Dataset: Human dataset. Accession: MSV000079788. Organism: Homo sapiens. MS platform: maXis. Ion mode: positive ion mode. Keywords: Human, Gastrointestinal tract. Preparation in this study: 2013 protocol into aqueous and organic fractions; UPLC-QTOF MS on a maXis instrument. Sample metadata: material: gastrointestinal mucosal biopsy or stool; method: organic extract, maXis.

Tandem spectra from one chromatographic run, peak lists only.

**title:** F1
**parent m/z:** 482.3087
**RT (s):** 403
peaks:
  155.0058|5
  310.2999|16
  311.3036|3
  341.2936|100
  342.2966|19
  343.2984|3
END

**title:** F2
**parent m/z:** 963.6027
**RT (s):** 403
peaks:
  216.0556|5
  310.2997|5
  341.2930|69
  342.2961|15
  421.2551|8
  464.2967|24
  465.2999|6
  482.3066|100
  483.3094|23
  484.3109|4
END

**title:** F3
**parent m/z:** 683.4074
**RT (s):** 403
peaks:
  111.0399|1
  133.0810|2
  140.0608|1
  147.0791|1
  163.0105|1
  165.0830|1
  177.1140|1
  178.1100|1
  184.0668|2
  184.1000|1
  247.1938|1
  335.1870|1
  341.2950|1
  342.2968|1
  407.7318|1
  419.2112|1
  477.3420|1
  526.7129|1
  542.2170|1
  557.2889|1
  567.3286|1
  594.3113|1
  597.2978|1
  607.8294|1
  611.3184|1
  680.4506|1
  681.4053|1
  683.4073|100
END

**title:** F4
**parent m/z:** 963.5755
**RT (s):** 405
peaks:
  155.0010|2
  216.0495|6
  310.2897|6
  341.2835|100
  342.2860|20
  343.2881|3
  421.2424|9
  464.2827|27
  465.2849|6
  482.2932|97
  483.2956|26
  484.2967|3
END

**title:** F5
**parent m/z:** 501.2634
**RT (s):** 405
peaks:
  120.9600|9
  136.9232|13
  154.9337|6
  172.9415|3
  176.9794|4
  192.9447|5
  194.9910|14
  210.9553|10
  228.9648|7
  234.8897|3
  252.9001|5
  285.2679|3
  290.9149|14
  308.9240|20
  323.2058|3
  341.2816|52
  342.2871|7
  346.9404|7
  364.9445|10
  381.2724|5
  443.2235|23
  459.1879|9
  461.2316|100
  462.2335|17
  477.1953|36
  478.1966|7
  495.2029|15
  496.2078|6
END

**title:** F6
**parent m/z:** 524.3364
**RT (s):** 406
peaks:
  104.1019|15
  124.9927|6
  184.0630|100
  185.0656|5
  258.0943|2
  341.2823|6
  506.3259|5
  524.3361|17
END

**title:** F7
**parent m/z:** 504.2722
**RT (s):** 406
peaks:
  120.9587|10
  136.9231|9
  145.9882|6
  154.9338|3
  164.0018|4
  176.9813|5
  192.9447|4
  194.9911|16
  210.9556|4
  247.1910|5
  252.9000|5
  290.9131|8
  308.9235|11
  341.2827|46
  342.2871|10
  346.9356|3
  364.9455|5
  381.2725|5
  443.2233|22
  444.2243|4
  459.1900|5
  461.2330|100
  462.2344|27
  463.2365|6
  477.1952|10
  478.2000|5
  495.1966|4
  504.2693|13
END

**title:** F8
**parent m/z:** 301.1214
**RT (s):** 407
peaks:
  77.9631|3
  102.9215|3
  104.1027|5
  112.9862|5
  116.8411|3
  118.9140|20
  124.9923|6
  136.9233|100
  139.0223|6
  154.9330|30
  155.0135|5
  158.9557|3
  162.9361|12
  163.9437|5
  164.0353|3
  172.9415|20
  174.9395|5
  176.9505|5
  181.9506|4
  184.0622|23
  190.9538|4
  192.9459|26
  210.9553|31
  214.9491|5
  216.9617|4
  226.0132|4
  228.9635|13
  245.0630|6
END

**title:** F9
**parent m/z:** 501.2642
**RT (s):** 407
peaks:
  120.9601|8
  121.0576|9
  133.0762|6
  136.9215|10
  154.9334|8
  165.0835|7
  176.9799|5
  184.0622|7
  192.9438|7
  194.9886|18
  210.9542|5
  247.1872|4
  262.1343|6
  290.9147|11
  291.2126|7
  292.2165|6
  308.9220|18
  341.2829|49
  359.1819|4
  363.2657|6
  381.2727|6
  443.2254|16
  459.1860|7
  461.2320|100
  462.2328|10
  477.1989|20
  495.2111|6
  496.2079|5
END

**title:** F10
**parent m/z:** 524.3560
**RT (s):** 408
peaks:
  104.1056|43
  105.1077|3
  124.9970|18
  166.0578|6
  184.0705|100
  185.0710|19
  186.0720|2
  258.1013|8
  341.2927|13
  342.2955|2
  506.3412|14
  507.3434|3
  524.3534|31
END

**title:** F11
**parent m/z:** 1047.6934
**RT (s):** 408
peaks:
  104.1048|14
  184.0681|27
  506.3407|6
  524.3531|100
  525.3546|38
  526.3563|6
  1047.6931|20
END

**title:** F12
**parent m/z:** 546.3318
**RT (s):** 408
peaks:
  104.1047|27
  146.9776|18
  247.1973|2
  341.2924|16
  342.2948|4
  443.2344|2
  487.2613|100
  488.2636|22
  489.2651|4
  506.3381|2
  546.3305|13
END

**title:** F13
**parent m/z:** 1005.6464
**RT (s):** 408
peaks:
  104.1043|12
  184.0673|19
  185.0694|2
  506.3409|3
  524.3510|100
  525.3541|28
  526.3560|4
END

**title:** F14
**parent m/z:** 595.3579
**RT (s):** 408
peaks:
  104.1023|1
  142.0536|1
  155.0689|1
  156.0718|1
  165.0802|1
  167.0526|1
  184.0684|1
  185.0696|1
  186.0768|1
  243.1151|1
  291.1799|1
  375.1857|1
  469.2201|1
  509.2507|1
  510.2635|1
  537.2859|1
  595.3581|100
END

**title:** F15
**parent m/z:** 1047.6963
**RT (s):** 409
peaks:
  104.1053|20
  184.0686|33
  506.3414|9
  507.3445|3
  524.3544|100
  525.1027|2
  525.3554|58
  526.3564|8
  538.3653|2
  627.4453|3
  1047.6949|27
END

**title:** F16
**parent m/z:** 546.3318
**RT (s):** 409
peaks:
  104.1045|29
  146.9775|18
  184.0677|3
  247.1977|2
  291.2214|2
  341.2922|18
  342.2957|3
  487.2610|100
  488.2643|25
  489.2645|5
  506.3392|3
  546.3312|17
END

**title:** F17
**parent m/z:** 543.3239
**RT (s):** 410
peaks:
  104.1048|44
  105.1082|2
  146.9774|20
  162.9410|3
  180.9524|2
  184.0680|5
  240.0920|2
  291.2217|2
  341.2919|25
  342.2946|4
  477.2105|3
  487.2614|100
  488.2626|11
  506.3410|9
  513.7911|2
  543.3226|3
END

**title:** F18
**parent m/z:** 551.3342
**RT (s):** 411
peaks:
  98.9819|1
  104.1043|1
  121.0953|1
  142.0552|1
  149.1297|1
  155.0056|2
  156.0706|1
  163.1424|1
  171.0603|1
  173.0155|3
  184.0669|5
  186.0820|1
  199.0878|1
  260.0420|1
  293.2761|1
  303.1263|1
  367.3071|14
  368.3109|4
  369.3148|1
  380.3043|2
  425.1973|1
  447.2733|1
  489.2652|1
  506.3403|2
  524.2446|1
  525.3466|1
  539.2504|1
  551.3348|100
END

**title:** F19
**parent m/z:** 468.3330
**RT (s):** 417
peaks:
  98.9826|17
  109.0992|14
  111.0791|5
  112.9985|22
  124.0110|10
  133.0805|7
  142.0248|8
  149.1325|7
  150.9428|6
  155.0082|22
  155.1736|6
  163.1499|7
  169.0226|30
  173.0141|17
  294.3090|100
  295.3140|24
  296.3206|6
  312.3199|25
  313.3218|9
  327.2908|5
  327.3270|6
  339.2798|38
  340.2827|12
  425.2928|5
  448.3141|7
  465.2988|18
  466.3176|15
  468.3309|6
END

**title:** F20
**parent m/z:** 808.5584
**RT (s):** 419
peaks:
  109.0982|2
  124.9982|4
  146.9789|52
  184.0691|100
  185.0732|3
  186.0769|2
  465.2213|3
  502.3146|4
  504.3264|2
  506.3463|4
  524.2972|2
  603.5161|14
  604.5210|7
  606.5184|2
  625.4987|27
  626.5005|11
  627.5081|3
  749.4863|23
  750.4874|10
  751.4948|3
  808.5588|30
END

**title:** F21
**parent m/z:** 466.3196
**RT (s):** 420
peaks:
  98.9836|3
  155.0083|7
  294.3101|100
  295.3135|21
  312.3199|27
  313.3222|7
  392.2834|7
  393.2869|3
  448.3082|8
  463.2928|3
  464.2971|2
  466.3192|14
END

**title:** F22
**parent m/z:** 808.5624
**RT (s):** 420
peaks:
  98.9844|2
  109.0980|3
  111.1164|3
  124.9986|3
  135.1140|2
  146.9797|61
  147.9809|4
  149.1346|2
  164.9885|3
  184.0704|100
  185.0743|8
  263.2342|3
  267.2572|2
  341.2955|2
  443.2448|3
  466.3163|3
  504.3299|3
  506.3447|6
  603.5208|20
  604.5225|7
  605.5286|4
  625.5009|43
  626.5040|20
  627.5129|8
  749.4916|33
  750.4898|15
  751.4983|4
  808.5618|51
END

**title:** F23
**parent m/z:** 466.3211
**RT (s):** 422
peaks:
  155.0081|6
  294.3104|100
  295.3126|17
  296.3145|2
  312.3195|21
  313.3220|5
  392.2828|5
  448.3077|5
  466.3184|9
END

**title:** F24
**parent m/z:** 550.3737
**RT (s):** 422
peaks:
  104.1063|17
  124.9987|5
  184.0706|100
  185.0734|5
  258.1045|3
  367.3122|3
  532.3616|5
  550.3736|18
END

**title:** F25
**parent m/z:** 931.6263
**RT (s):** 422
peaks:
  155.0076|4
  294.3090|22
  295.3119|5
  312.3186|14
  313.3226|4
  392.2819|4
  423.2770|3
  448.3070|12
  449.3098|4
  466.3180|100
  467.3204|22
  468.3217|5
END

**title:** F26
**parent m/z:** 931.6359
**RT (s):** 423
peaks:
  155.0088|4
  184.0718|3
  198.0530|3
  294.3120|26
  295.3155|6
  312.3220|16
  313.3264|4
  392.2852|6
  423.2804|3
  448.3117|15
  449.3107|4
  466.3222|100
  467.3248|23
  468.3289|4
END

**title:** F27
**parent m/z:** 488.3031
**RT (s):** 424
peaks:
  118.0882|5
  126.0638|6
  135.1397|6
  136.9299|9
  145.9973|13
  154.9416|11
  158.9787|5
  176.9911|37
  184.0695|11
  192.9607|7
  194.9994|15
  210.9620|10
  247.2402|5
  252.9120|9
  294.3128|10
  312.3231|8
  339.9426|5
  342.3069|5
  346.9578|9
  357.2092|5
  365.2974|15
  427.2469|7
  428.2588|8
  445.2625|100
  446.2657|27
  448.2268|5
  479.2435|10
  488.2979|12
END

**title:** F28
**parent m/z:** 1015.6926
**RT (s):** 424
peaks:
  98.9846|3
  104.1067|13
  106.0498|3
  135.1120|3
  163.0754|4
  182.8192|3
  184.0063|3
  184.0715|33
  188.1467|3
  283.2740|3
  312.3296|3
  367.3192|4
  423.4307|3
  466.3190|7
  467.7339|3
  469.5671|3
  485.0307|3
  513.2919|3
  532.3708|4
  533.3632|4
  550.3784|100
  551.3815|35
  551.4831|4
  552.3927|7
  672.2474|3
  683.0671|3
  722.3241|3
  777.7100|3
END

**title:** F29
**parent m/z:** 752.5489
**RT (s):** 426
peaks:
  119.0870|9
  133.1000|9
  135.1158|9
  145.0996|10
  147.1153|8
  163.1476|9
  169.0257|34
  171.1144|9
  184.0719|16
  187.0340|11
  199.1443|9
  203.1780|20
  204.1802|11
  269.2238|11
  294.3095|12
  307.2960|19
  339.2870|36
  361.2708|100
  362.2724|32
  363.2796|9
  364.2549|18
  387.2755|9
  389.3036|15
  390.3089|10
  392.2896|31
  433.2671|8
  603.5246|9
  611.5276|14
END

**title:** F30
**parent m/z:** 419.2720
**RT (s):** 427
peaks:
  98.9850|8
  111.1226|5
  112.9993|30
  118.0888|6
  124.9998|6
  133.0640|5
  135.1080|5
  150.9413|6
  154.9036|6
  155.0101|18
  162.9493|5
  163.0170|6
  167.0447|8
  169.0276|17
  171.0323|6
  174.9906|7
  181.0239|5
  184.0730|13
  185.0130|6
  209.0837|6
  216.0791|5
  293.1389|8
  294.1436|5
  313.1974|7
  321.2083|10
  339.2230|7
  340.2155|5
  419.2735|100
END

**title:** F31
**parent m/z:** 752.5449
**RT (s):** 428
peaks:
  105.0695|11
  135.1157|9
  138.0546|9
  145.1006|14
  149.1265|9
  153.0651|10
  169.0240|23
  184.0714|25
  187.1444|9
  191.1782|10
  203.1801|23
  287.2315|8
  294.3115|18
  295.3158|9
  307.2962|28
  330.2750|14
  339.2822|14
  361.2676|100
  362.2702|33
  364.2561|11
  365.2559|10
  389.3007|17
  392.2875|19
  577.4971|11
  578.5225|11
  611.5280|19
  613.5440|12
  752.5399|8
END

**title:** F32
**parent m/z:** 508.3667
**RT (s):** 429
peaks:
  98.9858|12
  104.1080|42
  124.9987|50
  135.0311|11
  136.9317|11
  137.0900|11
  155.0067|19
  161.1357|11
  166.0642|17
  166.1740|14
  169.0200|15
  180.9185|12
  181.0246|14
  184.0713|44
  188.9190|10
  240.0961|32
  240.1301|12
  293.9886|12
  336.3180|10
  341.2999|25
  359.1991|12
  367.3163|27
  368.2860|11
  382.1909|12
  385.2616|11
  396.1130|12
  456.8399|10
  508.3680|100
END

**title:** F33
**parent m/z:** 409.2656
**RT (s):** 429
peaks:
  107.0860|6
  109.0988|7
  112.9208|5
  112.9999|100
  121.0965|4
  124.9953|10
  139.0111|5
  162.9458|4
  163.0151|10
  163.0526|4
  169.0245|84
  170.0287|6
  178.0080|4
  184.0697|9
  184.1060|4
  187.1228|4
  209.1596|4
  213.9415|4
  264.2636|8
  265.2727|4
  271.1419|4
  294.2374|4
  319.1905|13
  329.2638|4
  337.1996|10
  339.2175|8
  355.2019|6
  357.2128|4
END

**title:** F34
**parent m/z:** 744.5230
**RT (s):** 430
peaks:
  95.0851|5
  107.0820|3
  109.0979|4
  111.1146|2
  123.1130|3
  133.0957|2
  135.1119|2
  137.1286|2
  151.1410|2
  184.0673|17
  185.0671|2
  263.2267|5
  265.2446|2
  267.2570|4
  306.2682|3
  307.2695|2
  308.2804|2
  310.2972|3
  311.3049|2
  337.2610|3
  341.2917|6
  603.5086|100
  604.5128|44
  605.5156|13
  606.5239|3
END

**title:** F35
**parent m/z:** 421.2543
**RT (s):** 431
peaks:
  98.9794|20
  112.9974|38
  124.9956|14
  133.0617|17
  155.0047|39
  156.0132|11
  163.0084|21
  167.0038|15
  169.0202|100
  169.0437|11
  172.9842|20
  184.0675|15
  186.9740|15
  210.9658|16
  215.0192|14
  217.0319|13
  224.9775|11
  225.0342|17
  280.1341|11
  281.0564|11
  283.2667|10
  295.1857|11
  313.2673|12
  321.1996|32
  331.2048|17
  334.1555|17
  339.2066|30
  419.2608|97
END

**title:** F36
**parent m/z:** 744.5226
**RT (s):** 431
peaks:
  95.0827|6
  107.0820|2
  109.0984|4
  121.0977|2
  123.1133|5
  125.1269|2
  135.1122|4
  137.1256|3
  149.1257|2
  163.1419|2
  175.1431|3
  184.0663|16
  247.2327|2
  263.2274|7
  264.2287|3
  265.2395|3
  267.2574|6
  268.2623|2
  306.2667|7
  308.2806|3
  337.2625|4
  341.2907|6
  603.5096|100
  604.5122|41
  605.5172|14
  606.5189|3
  742.4504|2
END

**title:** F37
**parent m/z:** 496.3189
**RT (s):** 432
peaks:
  98.9819|4
  104.1051|4
  111.1168|3
  124.0090|4
  137.1284|3
  143.0806|2
  155.0068|5
  172.0606|2
  173.0122|4
  184.0124|2
  184.0673|18
  186.1080|2
  281.2708|3
  300.1546|3
  313.2617|2
  324.3151|17
  325.3170|5
  354.7926|2
  355.0207|2
  355.2114|2
  355.3068|100
  356.2268|2
  356.3097|24
  357.3141|7
  387.7607|2
  478.3072|5
  479.3093|3
  496.3230|3
END

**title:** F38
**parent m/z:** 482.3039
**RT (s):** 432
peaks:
  103.0715|7
  106.0634|6
  132.0645|6
  142.9617|6
  156.9565|7
  165.0800|6
  172.9404|6
  172.9919|5
  173.9980|6
  177.1057|7
  184.0674|9
  190.9496|6
  206.9753|7
  248.1504|6
  289.1413|6
  310.2984|18
  311.2995|11
  339.2759|15
  341.2908|100
  342.2956|27
  343.2402|6
  343.2991|9
  351.1587|6
  381.2633|11
  398.4763|7
  421.1202|9
  479.3105|7
  482.3080|6
END

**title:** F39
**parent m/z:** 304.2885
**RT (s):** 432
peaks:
  95.0877|3
  105.0688|5
  107.0822|3
  116.9926|4
  119.0852|3
  121.0650|4
  131.0874|3
  137.1307|3
  140.9747|3
  145.0984|5
  149.1301|3
  158.9711|4
  159.1089|6
  161.0975|3
  175.1394|3
  176.1494|3
  182.9327|3
  184.8735|4
  190.1210|3
  199.1396|3
  200.1438|3
  201.1553|10
  215.9469|3
  217.1285|3
  225.8848|3
  234.8933|3
  287.2241|3
  304.2876|100
END

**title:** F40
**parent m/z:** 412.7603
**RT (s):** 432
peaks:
  114.0890|9
  124.9958|16
  133.0587|6
  162.9409|8
  163.0110|20
  166.0637|9
  175.0102|8
  181.0218|11
  184.0689|21
  210.9636|7
  247.2026|6
  271.1441|7
  285.7040|6
  299.1295|11
  319.1830|61
  319.2233|6
  320.1852|14
  321.1971|30
  337.1908|100
  338.1952|16
  339.2081|19
  341.2204|9
  342.2250|8
  354.1972|6
  355.2008|6
  355.2867|6
  357.2226|6
  359.2293|14
END

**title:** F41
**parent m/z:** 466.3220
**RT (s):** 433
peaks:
  98.9839|7
  118.0837|5
  133.1001|8
  142.0249|5
  155.0074|7
  161.0943|20
  179.0970|5
  215.9931|5
  254.9281|5
  292.2999|8
  294.3118|100
  295.3142|24
  309.1182|8
  312.3192|32
  313.3229|8
  337.1981|5
  339.2757|6
  349.7422|6
  369.1256|5
  392.2840|6
  392.3478|5
  409.1671|27
  410.1709|10
  448.3083|5
  463.2916|6
  464.3049|7
  464.6648|6
  466.3176|13
END

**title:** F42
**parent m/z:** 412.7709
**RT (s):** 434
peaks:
  114.0897|11
  118.9168|9
  119.0838|8
  124.9999|21
  136.9293|7
  154.9411|7
  159.0793|8
  163.0154|27
  165.0903|8
  166.0623|12
  181.0242|7
  240.0297|9
  254.1449|7
  258.0352|7
  301.1376|9
  319.1898|76
  320.1946|8
  321.2031|11
  331.3156|8
  337.2002|100
  338.2064|25
  339.2173|16
  341.2316|10
  347.2079|9
  353.2004|11
  359.2455|13
  365.2214|11
  411.2283|9
END

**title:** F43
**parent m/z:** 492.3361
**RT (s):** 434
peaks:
  98.9844|2
  107.0835|2
  155.0094|8
  173.0221|3
  184.0697|8
  187.0270|2
  198.0522|3
  213.0038|2
  222.2330|2
  275.2676|2
  320.2763|2
  320.3254|100
  321.3290|28
  322.3321|3
  332.1295|4
  338.3359|27
  339.3391|7
  340.3492|2
  355.3126|5
  388.1911|3
  395.0403|2
  418.3010|9
  419.3069|6
  473.8478|2
  474.3243|12
  492.3348|18
END

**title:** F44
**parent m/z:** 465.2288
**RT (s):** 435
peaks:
  127.1166|2
  155.0101|5
  172.9962|2
  186.0741|2
  253.0524|2
  257.1028|2
  287.7870|2
  293.8104|2
  294.3096|20
  294.3532|3
  295.3158|2
  309.1196|3
  310.1169|2
  312.3220|3
  313.3242|3
  321.0584|2
  323.1096|2
  333.1297|2
  339.2819|3
  353.1030|3
  389.1836|2
  392.2928|2
  409.1675|18
  409.2700|2
  410.1746|3
  448.3131|4
  463.2934|2
  465.2296|100
END

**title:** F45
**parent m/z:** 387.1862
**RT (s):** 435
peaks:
  63.9730|12
  101.0596|11
  107.0856|14
  119.0863|24
  125.0054|20
  126.0343|16
  142.0110|12
  175.0135|100
  184.0676|12
  184.9776|12
  197.0472|12
  212.9012|11
  235.1299|25
  247.0580|16
  274.1837|11
  275.0656|20
  276.0729|11
  303.0990|13
  309.8532|11
  313.1909|13
  314.2036|12
  321.2080|11
  331.1266|55
  331.2037|12
  332.1368|21
  339.7324|13
  361.1029|12
  373.1760|12
END

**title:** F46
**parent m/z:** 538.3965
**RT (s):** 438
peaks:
  104.1105|31
  125.0036|15
  163.0219|2
  166.0681|3
  184.0786|100
  185.0814|7
  186.0835|3
  258.1145|5
  259.1184|3
  337.2101|3
  355.3257|5
  359.2458|2
  365.3100|2
  506.3672|3
  507.3754|3
  520.3835|3
  538.3971|16
END

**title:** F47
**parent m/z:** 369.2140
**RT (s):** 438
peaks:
  91.0575|5
  103.0579|3
  104.0661|3
  105.0725|3
  107.0889|10
  117.0726|3
  119.0891|100
  120.0922|10
  121.1012|2
  130.0765|3
  131.0887|4
  133.0690|18
  135.0847|12
  136.0887|2
  142.0802|2
  157.1063|3
  159.1216|7
  160.1230|2
  171.1200|2
  205.1288|3
END

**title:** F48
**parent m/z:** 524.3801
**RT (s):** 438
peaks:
  102.0579|3
  104.1110|9
  105.1137|3
  109.1052|4
  125.0050|7
  141.0585|2
  155.0148|4
  161.9683|2
  166.0671|7
  173.0201|4
  175.0219|2
  184.0776|100
  184.1101|4
  185.0801|7
  308.3011|2
  322.2467|2
  341.3107|22
  342.3098|7
  365.3024|2
  387.6661|2
  393.1057|2
  417.3923|2
  504.3422|3
  506.3724|6
  507.3747|3
  521.3499|11
  522.3557|6
  524.3795|12
END

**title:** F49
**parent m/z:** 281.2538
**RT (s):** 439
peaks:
  109.1061|13
  118.9249|9
  119.0878|8
  121.0307|10
  122.1155|11
  123.1171|8
  125.0589|8
  135.1204|11
  136.1372|12
  139.1152|9
  148.8089|10
  149.0265|100
  149.1340|10
  150.0289|19
  151.0330|8
  156.8960|10
  157.9784|9
  171.1229|9
  173.1048|10
  174.9009|9
  185.0980|9
  192.9602|9
  195.0034|10
  215.8719|11
  217.9329|9
  224.1388|8
  265.2136|9
  268.1937|9
END

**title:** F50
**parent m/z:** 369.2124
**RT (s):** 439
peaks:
  91.0562|5
  103.0577|3
  105.0735|5
  107.0883|11
  117.0718|3
  119.0892|100
  120.0923|11
  133.0683|16
  135.0831|9
  159.1201|8
  205.1244|2
END

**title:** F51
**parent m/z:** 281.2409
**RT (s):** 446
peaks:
  91.0546|7
  99.9787|5
  108.0889|7
  110.1027|7
  121.0383|10
  121.0996|5
  123.1152|7
  135.0250|7
  135.1179|7
  139.0738|7
  140.9224|5
  149.0200|100
  149.0982|7
  150.0245|18
  150.9608|6
  151.0243|6
  156.8890|11
  156.9911|5
  157.8840|5
  163.1384|7
  164.1108|6
  192.8771|7
  193.8971|7
  196.0509|6
  206.1526|7
  224.0698|6
  225.0344|6
  253.0912|6
END
